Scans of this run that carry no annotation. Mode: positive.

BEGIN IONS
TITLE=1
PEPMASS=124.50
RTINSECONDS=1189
55.0513 94
58.0294 61
58.0644 619
59.0477 524
59.0718 215
61.0284 65
65.0372 393
67.0497 68
70.0633 99
72.0802 77
73.0641 149
77.0371 80
79.0532 91
91.0536 71
93.0336 126
100.0773 71
106.0632 89
107.0666 73
108.0755 189
109.0135 66
109.0777 82
114.0891 113
118.0843 999
119.0868 60
120.0841 61
121.0279 421
121.0904 91
122.0954 105
END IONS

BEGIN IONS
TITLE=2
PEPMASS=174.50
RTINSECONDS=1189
65.0360 106
73.0638 66
91.0517 112
93.0641 95
102.0896 156
105.0656 82
107.0846 88
121.0265 105
133.0666 86
134.0922 65
135.0432 207
135.0980 111
136.0901 86
143.0728 69
147.0961 79
149.0216 656
149.1176 92
150.0255 151
157.0866 153
158.0913 140
158.1532 999
159.0650 76
159.1550 142
162.1119 176
163.0955 102
168.0921 75
170.0949 101
171.1400 111
END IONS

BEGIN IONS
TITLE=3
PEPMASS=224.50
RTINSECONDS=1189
57.0695 138
69.0698 108
79.0530 93
91.0535 95
93.0708 184
117.0689 137
119.0845 144
129.0674 158
137.0815 183
141.0023 139
145.0990 197
149.0230 999
155.0798 108
158.0264 109
159.0649 182
161.1297 91
163.1467 108
177.0532 109
183.1102 100
191.0972 93
205.1577 489
206.1619 97
207.1692 97
211.1467 101
217.1060 110
219.1764 129
220.1803 318
222.1153 108
END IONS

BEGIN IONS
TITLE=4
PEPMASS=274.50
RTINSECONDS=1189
74.0966 51
149.0244 999
150.0273 211
205.0869 63
256.3004 49
END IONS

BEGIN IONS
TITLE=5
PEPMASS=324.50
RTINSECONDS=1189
69.0704 200
91.0543 167
95.0856 154
111.1189 177
112.8963 214
133.1004 173
147.0806 398
163.0732 201
181.0864 179
186.2226 248
265.2536 148
279.2236 150
281.2500 458
291.2394 184
295.2252 143
300.3525 999
301.1386 503
301.2180 151
304.3018 519
305.2685 147
307.2662 219
310.3101 338
313.2672 210
317.1161 651
317.2055 263
318.1208 194
319.2297 187
321.2380 226
END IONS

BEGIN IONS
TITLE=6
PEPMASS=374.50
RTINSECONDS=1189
129.0552 221
133.0974 199
147.0738 325
149.0216 999
163.0740 332
177.1255 635
191.1042 711
227.1292 272
299.1666 343
329.2485 223
331.2617 817
332.2686 223
341.0979 206
343.2648 280
347.2622 242
349.2769 425
353.2634 244
355.2267 892
358.3675 581
360.3326 251
361.2714 301
362.2534 233
363.3036 253
365.2918 254
366.2777 227
368.3189 332
371.2428 229
371.3046 362
END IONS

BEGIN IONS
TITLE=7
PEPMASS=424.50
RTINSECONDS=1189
221.1525 601
271.1528 425
277.2157 422
347.3112 912
371.2903 512
373.2832 416
387.3252 550
389.3293 442
391.3037 851
393.2990 375
397.2974 496
401.3181 716
403.2272 423
403.3173 999
405.2476 433
405.3416 451
407.3159 564
409.3026 365
411.2624 323
411.3271 340
413.2614 525
413.3383 559
414.3457 587
419.2705 370
419.3220 563
420.3161 467
421.3273 679
422.3313 379
END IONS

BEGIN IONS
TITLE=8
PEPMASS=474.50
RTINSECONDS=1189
223.1694 576
279.2301 342
341.0201 417
401.3260 421
403.3324 463
409.3122 313
413.3410 698
419.3172 335
421.3315 458
427.3229 548
428.3290 291
429.0917 367
429.3372 713
431.3509 728
441.3243 591
445.1221 308
445.3316 892
447.3499 796
448.3482 317
449.3633 452
458.3540 297
459.3237 610
461.3239 820
462.3326 329
463.3412 999
464.3429 435
465.3505 808
466.3576 311
END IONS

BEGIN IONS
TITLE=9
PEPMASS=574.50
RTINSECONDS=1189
104.1063 95
184.0740 70
279.2307 151
503.2563 226
517.3969 89
535.4014 71
550.3836 126
550.6320 73
551.3809 192
552.3950 65
555.3552 118
557.3832 61
557.4525 74
559.2847 87
559.3903 87
559.4728 252
560.4760 90
561.3210 125
561.4799 196
562.3289 999
562.4034 64
563.3325 507
564.3221 246
565.3329 135
567.3285 678
568.3338 315
569.3275 180
571.3454 195
END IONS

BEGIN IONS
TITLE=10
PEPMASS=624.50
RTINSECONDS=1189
184.0730 177
221.0862 104
355.0714 402
356.0726 174
562.3326 127
600.4058 122
603.3961 160
605.3608 183
605.4312 130
607.3665 107
609.3702 96
609.4656 157
610.1834 558
611.1845 295
611.3577 999
612.1813 302
612.3608 432
613.1939 130
613.3470 315
615.4411 421
616.1725 99
616.4392 177
617.4500 631
618.4648 123
619.4194 130
619.4841 399
620.4750 197
621.4630 114
END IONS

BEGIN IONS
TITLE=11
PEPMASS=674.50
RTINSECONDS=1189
184.0736 999
185.0764 59
429.0921 65
431.0915 41
638.4442 45
653.4285 126
654.4420 51
655.3809 513
656.3862 198
657.3771 143
658.4073 89
659.3864 56
660.4478 47
661.4344 161
662.4277 61
663.4460 68
664.4574 84
665.4501 82
666.4590 91
670.3471 52
671.4637 47
END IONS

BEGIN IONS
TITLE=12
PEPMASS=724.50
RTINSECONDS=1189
184.0749 751
654.4238 167
655.4307 95
701.4060 148
701.5690 193
702.4126 71
702.5510 81
703.5782 136
704.4058 64
706.5087 77
707.4653 59
707.5796 69
708.4379 72
709.3738 87
709.5196 69
710.3950 92
711.4340 84
711.5378 82
713.5027 999
714.5065 371
715.5124 132
716.5106 114
717.5759 67
718.5631 145
720.5469 85
720.5884 85
722.5026 266
724.5067 80
END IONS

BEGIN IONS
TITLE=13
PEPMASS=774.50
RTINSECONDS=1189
184.0728 422
185.0761 45
737.4491 48
758.5696 999
759.5764 543
760.5832 339
761.5875 143
766.5714 52
768.5894 53
END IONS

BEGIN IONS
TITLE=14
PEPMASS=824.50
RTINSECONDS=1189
184.0739 581
562.3301 73
761.4523 108
763.4673 141
765.4841 120
800.5458 299
801.5916 73
802.5894 108
803.5997 111
804.5464 312
805.5475 126
806.5737 378
807.5743 311
808.5853 791
809.5936 551
810.6031 999
811.6245 561
812.5949 171
812.6613 119
813.5988 121
814.5336 73
816.5574 126
818.6003 177
819.6176 84
820.5297 570
820.5982 213
821.5239 450
822.5448 906
END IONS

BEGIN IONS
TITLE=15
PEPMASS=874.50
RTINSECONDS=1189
298.3498 399
562.3226 565
602.4624 402
678.4152 425
796.5205 631
797.5298 609
850.5588 479
850.6196 391
851.3085 456
853.4161 648
854.4695 999
855.6141 587
856.1304 393
856.5088 979
856.5875 390
857.5748 587
858.5146 737
860.5152 587
860.6056 394
863.4777 391
864.4797 592
864.6284 986
865.5020 506
865.5859 504
866.5249 697
866.6097 742
867.5235 439
872.5651 813
END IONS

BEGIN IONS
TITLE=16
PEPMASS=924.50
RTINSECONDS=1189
544.5144 549
546.3527 999
562.3296 797
616.4514 585
627.5283 815
694.3829 647
796.5461 665
822.3015 483
824.2819 674
901.5153 938
902.5031 602
903.4876 942
903.5774 640
904.4047 506
905.0037 536
906.2794 642
906.4785 507
906.9717 603
907.5843 507
908.2581 710
908.6119 781
908.6567 540
910.6307 739
913.4827 575
915.5871 884
916.6708 539
917.4857 675
918.9278 607
END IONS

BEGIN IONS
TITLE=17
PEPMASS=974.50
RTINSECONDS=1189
298.3512 374
487.3470 245
501.3081 276
503.1822 321
505.1749 249
529.3322 342
546.3608 260
562.3300 999
563.2550 292
563.3388 353
564.3337 322
820.4963 353
847.3459 322
898.2317 332
950.5990 380
952.5931 614
953.5730 380
954.4017 342
956.7018 230
957.5300 305
958.1498 287
960.1469 347
961.5430 306
962.5883 267
962.9588 306
964.5286 250
965.5818 288
966.6635 270
END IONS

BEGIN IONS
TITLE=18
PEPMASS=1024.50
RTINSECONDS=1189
485.3083 270
503.1896 250
525.2716 334
546.3546 733
547.3478 459
551.2721 288
562.3228 999
563.3378 666
713.5022 239
796.5261 251
797.5065 238
1004.0068 267
1004.6646 371
1005.2870 247
1005.6878 212
1006.4874 267
1008.5673 177
1009.6933 212
1010.8828 248
1011.5983 196
1012.9987 390
1013.4777 749
1015.4228 248
1016.4491 268
1016.6691 250
1017.0120 213
1018.4762 178
1022.3829 178
END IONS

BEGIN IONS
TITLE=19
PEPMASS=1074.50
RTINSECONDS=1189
298.3497 305
546.3648 298
562.3287 999
563.3300 346
713.5085 357
798.5194 240
1051.3489 587
1051.6121 297
1054.3744 314
1054.5961 237
1055.8228 549
1057.6591 353
1059.6042 337
1059.6533 236
1061.5665 275
1062.6343 396
1062.7263 297
1062.8323 276
1063.5276 472
1064.5619 315
1064.6516 277
1065.7347 236
1067.9567 993
1068.9669 673
1069.8234 237
1071.1031 277
1071.6373 277
1072.5364 277
END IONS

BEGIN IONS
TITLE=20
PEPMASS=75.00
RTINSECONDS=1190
51.0224 61
53.0035 157
53.0408 43
56.0487 48
58.8782 63
59.0501 999
60.0514 97
61.0412 41
69.0455 87
70.0656 84
END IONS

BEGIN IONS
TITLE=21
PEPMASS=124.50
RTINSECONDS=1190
51.0223 70
55.0557 116
58.0285 91
58.0654 586
59.0504 948
59.0717 251
65.0395 488
72.0820 186
73.0651 217
77.0391 132
78.0376 97
80.0477 77
82.0670 93
84.0804 79
91.0549 176
93.0371 72
93.0533 167
103.9579 71
105.0707 82
107.0508 83
114.0952 148
115.0540 93
117.0606 119
118.0872 999
120.0834 71
121.0281 445
122.0482 76
122.0935 275
END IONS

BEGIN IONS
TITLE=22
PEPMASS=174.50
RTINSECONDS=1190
57.0715 107
81.0716 107
91.0547 107
93.0706 101
102.0908 155
103.0549 121
105.0715 122
107.0507 116
130.0621 118
132.0799 150
133.0635 108
135.0453 317
135.0971 152
141.0718 120
146.1058 110
149.0224 722
150.0307 138
153.0694 110
156.0828 224
157.0797 140
158.0971 167
158.1542 999
159.1591 132
162.1140 195
163.0394 172
163.1172 133
170.0982 107
171.1452 107
END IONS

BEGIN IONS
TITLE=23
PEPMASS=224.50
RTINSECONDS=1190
81.0701 97
93.0720 133
129.0696 101
133.1009 100
135.0835 128
141.0033 112
143.0836 104
145.1006 146
149.0247 999
149.0960 136
150.0298 118
159.0653 264
162.0887 116
163.1496 144
183.1122 103
189.0646 97
203.1447 187
205.1586 566
207.0363 94
209.1100 99
209.1534 95
213.1270 111
214.0884 138
217.1082 147
219.1780 93
220.1848 257
221.1813 94
222.1166 148
END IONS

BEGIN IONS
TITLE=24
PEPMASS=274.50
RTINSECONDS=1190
74.0963 45
149.0231 999
150.0263 116
205.0850 66
256.2996 50
END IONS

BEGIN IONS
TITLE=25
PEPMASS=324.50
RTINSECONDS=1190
91.0545 290
111.1171 250
112.8957 384
133.1004 318
147.0818 530
157.0978 224
175.1459 189
177.1615 208
186.2221 262
197.9299 213
240.2691 206
281.2475 583
282.2481 210
295.2299 314
300.3521 999
301.1408 527
304.2986 767
305.3045 296
307.2535 219
309.2371 243
310.3109 282
311.2386 196
311.3095 276
314.2395 204
315.2280 283
317.1173 707
318.1140 237
319.2232 286
END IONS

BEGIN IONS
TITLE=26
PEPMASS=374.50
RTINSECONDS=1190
112.8948 261
129.0529 239
133.0987 270
149.0224 952
163.0754 279
177.1272 825
191.1071 989
192.1084 229
227.1286 270
241.1939 278
299.1638 351
319.2639 488
329.2427 290
331.2614 674
337.2656 250
347.2950 305
349.2758 607
355.2251 999
355.2752 317
356.2346 382
358.3676 546
363.3011 341
364.3214 230
365.2779 387
366.2838 247
367.2888 381
368.3122 284
371.2941 473
END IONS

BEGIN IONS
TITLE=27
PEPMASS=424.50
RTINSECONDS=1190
133.0973 372
185.1225 410
271.1548 531
289.2210 317
305.2469 323
347.3100 803
359.2939 414
371.2993 379
375.3007 430
385.3117 351
387.3241 498
389.3386 902
391.3037 821
397.2977 542
401.3148 734
403.3198 873
404.3235 446
405.2385 378
405.3351 346
406.2671 328
407.3398 315
409.3106 437
411.3243 803
413.3411 866
414.3377 478
419.3137 635
421.3274 999
422.3372 391
END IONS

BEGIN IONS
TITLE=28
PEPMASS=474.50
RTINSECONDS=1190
223.1705 443
279.2320 284
315.1816 328
341.0202 436
385.2979 399
401.3416 276
403.3352 409
409.3093 371
411.3285 314
413.3385 594
419.3248 294
427.3235 568
429.0944 310
429.3376 621
431.3528 767
433.3358 324
441.3246 560
445.1235 413
445.3311 828
447.3488 715
449.3594 472
458.3493 384
459.3023 458
461.3314 732
463.3429 999
464.3481 358
465.3541 925
467.3632 378
END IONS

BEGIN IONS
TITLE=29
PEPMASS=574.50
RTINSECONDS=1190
104.1061 105
279.2308 150
503.2506 226
519.4034 91
550.3812 210
550.6176 137
551.3817 169
555.3633 151
557.3685 105
557.4510 133
559.2966 116
559.3846 134
559.4676 300
560.4708 105
561.3049 216
561.4789 240
562.3259 999
562.4854 92
563.3311 512
564.3282 246
565.3469 134
565.4070 96
567.3293 826
568.3303 315
569.3234 217
569.4252 99
571.3397 286
572.3541 109
END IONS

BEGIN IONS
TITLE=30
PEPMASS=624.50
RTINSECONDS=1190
184.0723 281
355.0710 436
356.0714 131
357.0705 129
601.4505 143
602.4094 184
603.4196 148
605.3624 125
605.4198 103
607.4316 132
608.3848 103
609.3168 118
609.4567 117
610.1916 670
611.1899 395
611.3564 999
612.1896 362
612.3638 376
613.1956 295
613.3605 225
613.4233 167
615.4370 416
616.4393 145
617.4415 679
618.4409 359
619.4841 460
620.4803 255
622.4525 143
END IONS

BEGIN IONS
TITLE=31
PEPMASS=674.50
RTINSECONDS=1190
184.0744 999
185.0766 83
341.0230 51
355.0769 46
429.0852 84
638.4510 50
652.4345 73
653.4415 60
654.3390 44
654.4579 60
655.3891 363
656.3791 190
657.3810 115
657.5148 43
658.3782 43
661.4008 46
661.4529 62
663.4196 95
664.4515 114
665.4007 44
665.4574 61
666.4727 65
672.4008 66
END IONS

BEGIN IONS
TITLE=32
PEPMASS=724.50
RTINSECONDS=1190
184.0749 880
654.4338 191
657.1976 82
700.4056 113
701.4134 157
701.5540 222
702.4159 140
702.5728 102
703.5778 178
704.5797 96
705.5058 99
706.5397 85
708.4945 137
709.4221 124
711.4249 113
711.5419 100
712.4136 99
713.4962 999
714.5005 444
715.5012 207
716.5119 135
717.4905 86
717.5590 97
718.3725 131
718.5626 75
719.5765 76
721.5710 131
722.5099 357
END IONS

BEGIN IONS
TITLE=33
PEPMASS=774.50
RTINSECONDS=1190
184.0743 423
185.0767 46
737.4510 50
758.5732 999
759.5753 473
760.5866 307
761.5857 111
766.5627 57
768.5829 53
END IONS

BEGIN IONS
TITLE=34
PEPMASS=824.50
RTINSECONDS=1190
184.0725 583
562.3279 91
763.4611 114
789.4666 63
800.5713 64
801.5347 78
804.5511 328
805.5403 103
806.5607 373
807.5610 223
808.2957 78
808.5817 814
809.5884 406
810.5951 939
811.6077 470
812.5916 174
812.6519 78
813.4993 64
813.5584 84
813.6330 78
816.6251 61
817.6043 72
818.6034 76
818.6683 62
820.5193 816
821.5172 307
821.6059 138
822.5355 999
END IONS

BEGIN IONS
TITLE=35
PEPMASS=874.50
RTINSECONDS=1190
184.0707 537
298.3473 455
486.5480 434
562.3252 892
602.4745 641
613.4849 419
623.2210 512
628.4870 659
656.4290 506
660.4344 479
676.4047 731
796.5354 983
797.5204 848
801.4413 739
850.5873 852
852.5621 817
854.5289 908
856.5178 959
856.5929 520
858.5154 437
861.3420 438
861.4243 523
861.6031 547
864.6193 995
865.6024 525
868.5000 551
871.5215 553
872.5467 999
END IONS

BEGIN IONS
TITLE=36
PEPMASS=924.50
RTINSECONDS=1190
546.3506 458
562.3271 466
564.3309 465
627.5425 979
628.5338 782
768.3222 485
772.3033 432
794.3075 580
796.5270 470
797.5321 526
824.2682 449
863.0131 571
886.2254 439
901.5604 530
902.6537 557
903.4186 409
903.5488 882
904.5298 529
904.7264 585
905.5049 999
908.5534 443
908.6307 532
909.5939 764
911.0581 411
911.6044 646
917.5658 651
919.5861 446
922.0028 918
END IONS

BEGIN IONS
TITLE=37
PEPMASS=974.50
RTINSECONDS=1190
489.2708 153
501.3008 304
502.3075 190
527.2831 141
546.3495 298
562.3262 999
563.3412 201
694.3623 162
713.5048 226
822.5510 388
828.2723 167
901.5264 174
951.5105 369
952.6464 497
954.1649 237
954.6281 213
955.5832 190
956.1755 214
956.9545 190
957.5975 214
958.1666 276
959.4024 143
959.5424 190
961.5414 227
963.0166 143
966.4951 143
969.5510 167
970.6155 167
END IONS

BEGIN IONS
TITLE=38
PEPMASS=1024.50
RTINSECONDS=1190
525.2656 218
543.2457 198
546.3501 636
562.3251 999
563.3298 442
713.5050 255
796.5099 330
936.4240 291
960.1243 247
1000.5703 234
1001.5950 201
1004.4888 368
1007.4298 472
1007.9830 235
1008.4314 302
1009.6201 269
1011.6607 254
1011.7482 202
1012.3527 269
1012.5794 407
1013.6222 303
1015.4121 237
1015.5925 202
1015.6735 269
1017.4610 202
1017.5864 202
1018.5894 204
1019.5793 202
END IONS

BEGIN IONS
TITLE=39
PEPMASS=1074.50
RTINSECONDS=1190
503.1823 325
546.3584 452
562.3196 939
564.3366 345
569.3406 289
697.5124 212
713.5204 258
796.5394 249
797.5281 226
1050.5509 260
1051.1094 364
1052.6066 367
1054.6057 677
1055.6794 551
1056.4960 677
1057.7219 365
1059.5728 417
1060.6382 313
1061.7031 313
1062.5658 209
1063.6044 261
1064.3414 314
1066.6069 999
1067.2936 238
1067.9678 421
1068.3212 262
1068.7458 524
1071.5084 262
END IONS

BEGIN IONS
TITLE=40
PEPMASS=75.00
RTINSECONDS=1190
51.0204 58
53.0006 110
53.0376 66
59.0486 999
61.0331 169
69.0433 138
END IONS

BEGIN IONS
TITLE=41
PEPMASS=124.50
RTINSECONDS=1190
55.0550 115
58.0648 227
59.0485 656
59.0713 221
61.0289 115
65.0378 407
67.0420 73
69.0708 108
72.0784 162
73.0630 87
77.0387 125
86.0589 94
91.0548 155
93.0362 145
93.0576 102
95.0536 127
100.1025 81
107.0736 72
108.0757 135
109.0127 137
112.8889 78
114.0932 104
118.0600 98
118.0867 999
119.0867 147
121.0292 416
121.0906 80
122.0950 188
END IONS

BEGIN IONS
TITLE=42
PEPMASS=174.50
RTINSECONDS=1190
57.0712 88
59.0498 86
91.0553 81
102.0913 126
105.0689 158
107.0524 107
120.0360 70
121.0290 79
130.0707 91
135.0458 308
135.0936 96
143.0820 73
149.0243 521
150.0278 153
152.1425 118
157.0904 133
158.0717 67
158.0996 147
158.1558 999
159.1573 139
160.1016 71
161.1007 68
162.1146 149
163.0408 109
163.1340 85
169.0891 93
170.0957 170
171.0934 94
END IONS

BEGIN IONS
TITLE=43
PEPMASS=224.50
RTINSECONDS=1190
73.0651 96
77.0392 99
79.0549 139
91.0549 128
93.0710 165
95.0865 120
105.0713 112
107.0868 114
119.0886 127
121.0284 128
121.1052 103
133.1023 122
135.0828 97
143.0844 89
145.1016 143
149.0251 999
159.0647 197
163.1506 156
173.0875 150
177.0541 124
177.1303 105
205.1597 578
206.1666 140
207.1779 95
218.1112 98
219.1797 132
220.1805 305
221.1470 99
END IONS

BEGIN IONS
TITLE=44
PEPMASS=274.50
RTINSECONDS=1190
74.0967 50
149.0221 999
150.0249 317
205.0847 60
256.3006 49
END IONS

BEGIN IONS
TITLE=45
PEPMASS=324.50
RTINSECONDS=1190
91.0534 188
95.0839 169
112.8945 304
133.0962 204
135.1155 205
147.0792 497
163.0750 164
173.1334 160
181.0808 186
183.0951 174
277.2151 196
279.2287 174
281.2458 533
282.2531 192
283.2621 233
295.2271 232
297.1845 244
300.3499 999
301.1400 512
303.2261 282
304.2967 570
305.1981 169
307.2512 188
308.2413 261
310.3076 281
314.3364 221
317.1133 869
321.2325 460
END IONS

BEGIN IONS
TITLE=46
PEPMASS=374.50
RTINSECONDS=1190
129.0568 270
133.0977 251
149.0233 904
163.0770 251
177.1275 932
191.1071 747
211.1502 244
227.1281 316
299.1660 340
305.2520 288
317.2472 219
319.2689 254
329.2400 230
331.2634 835
333.2687 208
339.2977 226
343.2549 234
345.2715 283
347.2617 366
349.2739 367
355.2288 999
356.2350 233
358.3703 583
359.3687 264
363.2966 283
365.2084 212
368.3177 261
371.3047 305
END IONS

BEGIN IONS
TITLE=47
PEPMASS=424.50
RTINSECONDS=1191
133.0966 433
221.1523 510
271.1568 666
347.3141 951
355.2737 436
369.2939 374
371.2869 407
373.2844 543
375.3096 404
383.2971 356
385.3133 727
387.3287 732
389.3357 690
391.2973 794
393.3037 426
397.2969 712
401.3147 999
403.2296 352
403.3192 797
405.3389 432
406.2628 366
407.3223 460
409.1769 367
411.3257 603
413.3421 830
414.3382 504
419.3139 893
421.3272 625
END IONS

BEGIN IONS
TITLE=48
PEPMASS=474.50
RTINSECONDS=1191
223.1708 678
279.2313 392
315.1829 346
341.0221 354
387.3290 282
401.3337 314
403.3295 357
409.3144 259
411.3218 356
413.3420 483
419.3231 249
427.3240 398
429.3377 500
431.3523 751
432.3523 292
437.3345 265
441.3269 659
445.1216 291
445.3329 711
446.3381 312
447.3477 670
449.3654 558
458.3527 477
461.3269 478
463.3431 999
464.3463 328
465.3557 723
467.3620 251
END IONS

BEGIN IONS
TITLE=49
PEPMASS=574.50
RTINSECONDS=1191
104.1060 83
184.0727 99
279.2293 138
503.2518 202
519.4062 116
550.3868 229
550.6268 94
551.3174 79
551.3851 269
552.3803 87
555.3573 115
557.3779 110
559.2901 116
559.4019 103
559.4753 321
560.4735 147
561.3104 137
561.4826 256
562.3284 999
563.3341 427
564.3367 172
565.3358 162
567.3279 850
568.3291 370
569.3257 239
569.4350 94
571.3374 253
572.3445 141
END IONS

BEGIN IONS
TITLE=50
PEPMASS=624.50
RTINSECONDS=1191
184.0732 303
221.0828 103
355.0702 363
356.0712 150
600.4060 153
601.4535 137
602.4157 135
603.4108 116
605.3649 210
607.3726 142
609.4512 155
610.1826 701
611.1802 361
611.3572 999
612.1902 218
612.3605 410
613.1955 155
613.3510 178
613.4280 119
614.3588 103
615.4344 482
616.1789 105
616.4385 185
617.4515 686
618.4512 299
619.4791 579
620.4901 249
621.4598 120
END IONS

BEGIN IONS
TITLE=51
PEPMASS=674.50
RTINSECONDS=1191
184.0748 999
185.0752 109
341.0209 49
355.0724 42
429.0917 76
562.3279 50
651.2874 54
653.4233 132
654.4448 54
655.3864 465
656.3825 179
657.3820 90
658.3884 50
659.4080 112
660.3878 42
661.3033 43
661.4477 112
662.4185 79
663.4386 69
664.4135 54
664.4771 57
665.4474 60
666.4718 77
669.4058 41
END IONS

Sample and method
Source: Homo sapiens
Mass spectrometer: TripleTOF 5600+
Material: serum
Clinical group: NASH without carcinoma
Method: SWATH positive mode
Dataset: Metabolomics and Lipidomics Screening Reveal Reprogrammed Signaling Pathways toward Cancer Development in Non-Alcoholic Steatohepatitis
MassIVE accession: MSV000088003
